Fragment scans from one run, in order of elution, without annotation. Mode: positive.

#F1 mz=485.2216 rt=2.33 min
Dominant: m/z 429.1641 485.2174
Intermediate: m/z 373.1048
Minor: m/z 71.0673 205.0406 223.0427 223.0634 241.0655 271.2029 279.1117 324.3203

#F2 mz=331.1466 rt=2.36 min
Dominant: m/z 220.1262 235.1462 331.1489
Minor: m/z 147.0794 149.0184 150.0252 205.0876 221.1003 223.1513 225.0635 236.1209 237.1656 251.1458 314.1591

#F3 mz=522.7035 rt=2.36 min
Dominant: m/z 184.0742
Intermediate: m/z 104.1067 487.3949 504.3443 505.4207
Minor: m/z 86.0949 124.9961 166.0561 339.2889 372.2939 506.3613

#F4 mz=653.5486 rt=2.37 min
Dominant: m/z 524.3916 525.3673
Intermediate: m/z 59.0625 184.0788 506.3588 524.3589 593.3700
Minor: m/z 123.0895 506.3953 546.3583 563.3372

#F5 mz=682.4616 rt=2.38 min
Dominant: m/z 622.3439
Intermediate: m/z 554.3336
Minor: m/z 104.1059 506.2920 562.2949 562.3108 623.3462 665.4635 682.4579

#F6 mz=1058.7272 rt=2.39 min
Dominant: m/z 1058.7236
Intermediate: m/z 1047.7406
Minor: m/z 184.0701 492.3535 506.3477 506.3741 524.3686 525.3786 538.4034 546.3597 697.3811 785.4433 1047.8054 1048.7798

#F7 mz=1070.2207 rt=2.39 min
Dominant: m/z 546.3514 1070.2216
Intermediate: m/z 487.2827 547.3570
Minor: m/z 488.2827 805.0205 1066.3387

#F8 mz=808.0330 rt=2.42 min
Dominant: m/z 546.3521
Intermediate: m/z 487.2780 808.0378
Minor: m/z 547.3560

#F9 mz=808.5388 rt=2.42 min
Dominant: m/z 546.3555 808.5386
Intermediate: m/z 487.2820 547.3586
Minor: m/z 488.2883 543.3422

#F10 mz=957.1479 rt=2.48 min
Dominant: m/z 957.1499
Intermediate: m/z 546.3510 617.1796 816.0204
Minor: m/z 487.2903 492.3461 493.3467 547.3556 548.3558 616.1691 674.2341 675.2028 901.4659 926.9927

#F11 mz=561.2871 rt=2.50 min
Dominant: m/z 561.2875
Minor: m/z 59.0638 459.2284

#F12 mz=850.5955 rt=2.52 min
Dominant: m/z 850.5874
Intermediate: m/z 546.3546 659.2957
Minor: m/z 214.1604 465.2268 465.2577 487.2693 487.3058 568.3303 637.2886 676.4801 791.4340 791.4550 792.5530

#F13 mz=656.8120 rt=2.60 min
Dominant: m/z 639.3112
Intermediate: m/z 583.2461 637.3040
Minor: m/z 526.1843 527.1893 581.2445 582.2487 638.3102 640.3092 648.3040 654.3336 656.8132

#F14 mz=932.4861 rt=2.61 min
Dominant: m/z 637.3051 654.3353
Minor: m/z 581.2455 932.4841

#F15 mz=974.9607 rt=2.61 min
Dominant: m/z 637.3029 659.2861 974.9608
Intermediate: m/z 581.2408 654.3328
Minor: m/z 525.1935 638.3095 639.3185 655.3516 656.3447 660.2940 966.4479

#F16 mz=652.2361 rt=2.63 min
Dominant: m/z 635.2977
Minor: m/z 184.0695 185.0699 579.2322 637.3063 645.3290

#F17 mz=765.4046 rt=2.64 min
Dominant: m/z 765.4048
Intermediate: m/z 129.1016
Minor: m/z 87.0568 129.1217 659.3088

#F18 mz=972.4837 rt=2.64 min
Dominant: m/z 637.3068
Intermediate: m/z 654.3331 972.4813
Minor: m/z 525.1809 581.2444 638.3096

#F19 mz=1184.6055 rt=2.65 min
Dominant: m/z 531.2756 1184.6040
Minor: m/z 119.0859 397.2030 411.1821 548.3003 637.3067 654.3338

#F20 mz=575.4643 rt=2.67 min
Dominant: m/z 557.4578 575.4697
Intermediate: m/z 403.3563
Minor: m/z 149.0217 206.0900 280.1641 291.2357 389.3381 425.3525 475.3974 516.3358 539.4458 543.3908 557.5092

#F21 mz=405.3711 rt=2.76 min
Dominant: m/z 405.3697
Intermediate: m/z 59.0626
Minor: m/z 69.0711 81.0688 95.0863 123.0787 158.0806 173.1346 285.1371 307.2632 344.9778 370.2984 387.3297 388.1994

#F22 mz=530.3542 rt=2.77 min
Dominant: m/z 530.3611
Intermediate: m/z 471.2839
Minor: m/z 86.0995 104.1099 119.0844 137.0938 243.1087 307.1345 397.2008 471.3029 471.3271 489.3323 495.3415 513.4052

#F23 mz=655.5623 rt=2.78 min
Dominant: m/z 638.3104
Intermediate: m/z 582.2466
Minor: m/z 525.1825 526.1846 581.2450 655.5664

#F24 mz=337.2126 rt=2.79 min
Dominant: m/z 59.0629 337.2149
Intermediate: m/z 279.0895

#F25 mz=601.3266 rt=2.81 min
Dominant: m/z 601.3278
Intermediate: m/z 71.0617 583.4598
Minor: m/z 199.0197 321.2712 437.1810 541.0939 541.3458

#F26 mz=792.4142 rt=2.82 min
Dominant: m/z 792.4083
Intermediate: m/z 641.3152
Minor: m/z 119.0852 177.0916 353.1677 373.1671 447.2177 507.2332 623.3030 641.2991 641.3468 775.3672 775.3952 789.8546

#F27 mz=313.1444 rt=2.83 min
Dominant: m/z 91.0554 149.0244 313.1481
Intermediate: m/z 205.0867
Minor: m/z 239.0728 278.1520 295.1517

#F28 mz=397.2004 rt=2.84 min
Dominant: m/z 119.0879 133.0647 263.1230
Intermediate: m/z 113.0586
Minor: m/z 109.0981 119.0259 263.1369

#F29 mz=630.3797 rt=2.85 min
Dominant: m/z 630.3730
Intermediate: m/z 531.2738
Minor: m/z 83.0862 100.1141 119.0879 133.0623 307.1137 397.1983 526.2855

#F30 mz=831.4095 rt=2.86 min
Dominant: m/z 553.2588
Intermediate: m/z 831.4042
Minor: m/z 301.1407 657.4389

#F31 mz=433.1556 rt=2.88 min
Dominant: m/z 377.0936 416.2152 433.1511
Intermediate: m/z 321.0322
Minor: m/z 119.0855 120.0937 135.0785 175.0141

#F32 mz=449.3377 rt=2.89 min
Dominant: m/z 59.0623
Intermediate: m/z 431.3589
Minor: m/z 88.1201

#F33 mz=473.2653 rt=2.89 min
Dominant: m/z 473.2658
Minor: m/z 59.0630

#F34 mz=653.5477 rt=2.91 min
Dominant: m/z 653.5458
Minor: m/z 59.0636 219.1729 310.2724 373.1825 466.3259 549.2297 580.2214 593.3106 593.3450 593.3862 636.2958 636.3635 637.3155

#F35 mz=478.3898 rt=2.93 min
Dominant: m/z 88.1133 478.3940
Minor: m/z 165.0855 309.2640

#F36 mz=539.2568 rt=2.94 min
Dominant: m/z 539.2564
Minor: m/z 107.0458 131.0888 133.0681 159.0798 175.0168 184.0687 185.0748 231.0827 253.1173 357.0689 373.0920 483.2005 522.4312

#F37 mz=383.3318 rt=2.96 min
Dominant: m/z 301.1423 383.3313
Minor: m/z 323.2291

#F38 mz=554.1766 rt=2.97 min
Dominant: m/z 355.0695 371.0999
Intermediate: m/z 223.0624 281.0515 554.1749
Minor: m/z 207.0306 266.9981 297.0818 341.0156 420.1843 429.0873 519.1404 537.1498 537.4254

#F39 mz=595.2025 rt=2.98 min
Dominant: m/z 560.4736 595.1990
Intermediate: m/z 59.0626 317.1129 542.4910 559.4718 577.4875 578.4902
Minor: m/z 280.2494 317.1293 391.3425 541.4556 541.4888 578.5175

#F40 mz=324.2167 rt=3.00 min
Dominant: m/z 149.0247 279.1545 324.2204
Minor: m/z 205.0864 289.1579

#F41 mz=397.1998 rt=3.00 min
Dominant: m/z 397.1998
Intermediate: m/z 119.0868 263.1273
Minor: m/z 107.0886 133.0697 135.0802 284.3014

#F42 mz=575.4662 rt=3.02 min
Dominant: m/z 575.4685
Minor: m/z 149.0227 205.0814 205.0908 206.0847 279.1560 279.1794 280.1613 433.1591 531.2858 539.4333 539.4544 557.4616 557.4797

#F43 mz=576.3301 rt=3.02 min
Dominant: m/z 531.2766 576.3356
Intermediate: m/z 119.0842
Minor: m/z 133.0672 199.0350 263.1232 263.1438 281.1663 307.1224 397.2132 411.1841 541.4470 558.4777 559.4745

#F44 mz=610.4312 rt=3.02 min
Dominant: m/z 417.3740 610.4323
Intermediate: m/z 151.0744
Minor: m/z 175.0743 217.0882 247.0998 441.3829 482.3758 557.3810 557.4731 575.4308 575.5011 593.4086 593.5042

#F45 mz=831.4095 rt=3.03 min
Dominant: m/z 553.2606
Intermediate: m/z 831.4100
Minor: m/z 301.1349 301.1477 771.4206 813.5429

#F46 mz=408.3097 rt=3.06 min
Dominant: m/z 149.0226 250.1774 391.2856 408.3079
Intermediate: m/z 221.1750 266.1693 391.3369 406.2870
Minor: m/z 81.0192 130.1600 195.1205 222.1769 261.1472 362.3018

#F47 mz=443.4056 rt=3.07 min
Dominant: m/z 407.3768
Intermediate: m/z 59.0616 83.0860 88.1131 309.2021 383.2312 443.4107
Minor: m/z 85.1006 97.1016 125.1338 225.1857 323.2191

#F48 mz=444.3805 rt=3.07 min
Dominant: m/z 444.3771
Intermediate: m/z 59.0635
Minor: m/z 88.1117 102.1315 381.3719 409.3617 427.3635

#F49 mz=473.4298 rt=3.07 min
Dominant: m/z 59.0635
Intermediate: m/z 88.1130
Minor: m/z 219.1656

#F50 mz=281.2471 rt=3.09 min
Dominant: m/z 149.0229 150.0260 151.0288
Intermediate: m/z 207.0928
Minor: m/z 121.0290 122.0338 205.0697 205.0869 206.0885 245.2145

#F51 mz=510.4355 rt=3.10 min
Dominant: m/z 184.0748 493.4100 510.4378
Intermediate: m/z 104.1018 283.1671 367.2789 433.3529 475.3768 492.3453
Minor: m/z 124.9996

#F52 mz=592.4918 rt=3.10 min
Dominant: m/z 557.4572 575.4705
Intermediate: m/z 279.2278 539.4495 575.3340 575.4492
Minor: m/z 171.0984 403.3719 445.3324 475.3907 521.4318 539.4774 575.5017 592.4887

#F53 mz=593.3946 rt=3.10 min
Dominant: m/z 576.4746 593.3929
Intermediate: m/z 363.1675 558.4667
Minor: m/z 59.0653 251.0489 279.2369 415.3502 419.2340 475.2984 489.2169 540.4571 557.4587 575.4471

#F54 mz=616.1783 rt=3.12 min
Dominant: m/z 616.1782
Minor: m/z 281.2581 282.2573 318.2730 498.2902 539.2772 539.3029 557.1689 563.5082 580.4911 580.5148 581.5135 598.5376 599.5322

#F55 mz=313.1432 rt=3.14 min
Dominant: m/z 91.0558 149.0225
Intermediate: m/z 205.0854
Minor: m/z 59.0656 65.0374 109.0993 121.0288 121.1175 181.0891 183.0578 226.8929 231.2100 239.0642 271.2752

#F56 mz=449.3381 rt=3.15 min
Dominant: m/z 367.2841 449.3419
Intermediate: m/z 59.0627 389.2651
Minor: m/z 104.9945 243.0105 307.2408 307.2606 315.2271 393.0627 414.3041 417.1455 431.3394 432.3484

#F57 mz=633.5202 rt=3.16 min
Dominant: m/z 633.5116
Intermediate: m/z 616.1791
Minor: m/z 59.0634 299.1368 353.1971 615.4800 616.1653 616.1945

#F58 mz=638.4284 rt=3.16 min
Dominant: m/z 638.4307
Minor: m/z 59.0628 338.0279 526.1607 526.1931 553.2466 582.2329 582.2601 621.3069 621.5281

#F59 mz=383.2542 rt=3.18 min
Dominant: m/z 323.2261 383.2568
Minor: m/z 301.1428 323.1494 324.2267 341.2338

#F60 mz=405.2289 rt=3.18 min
Dominant: m/z 323.2287
Intermediate: m/z 364.2568 405.2267
Minor: m/z 109.1030 149.1337 293.2493 345.2155

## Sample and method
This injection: run type: pooled QC
Data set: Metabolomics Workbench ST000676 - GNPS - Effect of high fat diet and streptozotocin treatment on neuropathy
